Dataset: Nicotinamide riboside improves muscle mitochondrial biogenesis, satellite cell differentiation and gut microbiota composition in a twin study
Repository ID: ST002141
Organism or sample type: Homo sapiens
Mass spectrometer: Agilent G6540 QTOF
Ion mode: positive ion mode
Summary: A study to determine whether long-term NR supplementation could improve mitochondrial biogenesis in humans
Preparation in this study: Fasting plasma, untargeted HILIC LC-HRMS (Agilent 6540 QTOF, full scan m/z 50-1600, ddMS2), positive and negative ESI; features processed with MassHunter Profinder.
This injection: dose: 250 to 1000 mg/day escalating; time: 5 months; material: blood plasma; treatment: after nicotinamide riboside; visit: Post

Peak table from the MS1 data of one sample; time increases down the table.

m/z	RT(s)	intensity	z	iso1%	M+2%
229.199	610	5.1e2	-	-	-
239.149	611	8.1e2	-	-	-
104.070	612	6.4e2	-	-	-
226.160	612	5.1e2	-	-	-
114.091	612	5.0e2	-	-	-
261.933	612	5.0e2	-	-	-
161.070	612	4.6e2	-	-	-
145.984	612	5.4e2	-	-	-
496.418	613	4.6e2	-	-	-
316.319	613	4.2e2	-	-	-
309.225	614	4.7e2	-	-	-
209.139	614	9.0e2	-	-	-
537.534	615	5.0e2	-	-	-
193.930	615	4.5e2	-	-	-
145.076	615	8.5e2	-	-	-
276.195	615	7.2e2	-	-	-
132.102	616	1.1e3	-	-	-
358.367	616	4.2e2	-	-	-
59.072	617	3.8e2	-	-	-
281.197	617	7.1e2	-	-	-
279.159	617	7.0e2	-	-	-
350.326	617	5.6e2	-	-	-
177.957	617	4.7e2	-	-	-
157.170	617	4.7e2	-	-	-
340.353	617	3.9e2	-	-	-
468.389	618	4.8e2	-	-	-
251.186	618	1.1e3	-	-	-
384.403	618	8.7e2	-	-	-
123.086	618	6.3e2	-	-	-
227.171	618	5.3e2	-	-	-
419.314	618	5.2e2	-	-	-
165.112	619	1.1e3	-	-	-
152.100	619	5.5e2	-	-	-
428.337	619	4.7e2	-	-	-
229.199	620	5.0e2	-	-	-
149.023	620	1.2e3	-	-	-
197.130	620	4.9e2	-	-	-
708.513	621	4.4e2	-	-	-
261.933	621	3.9e2	-	-	-
112.039	622	6.8e2	-	-	-
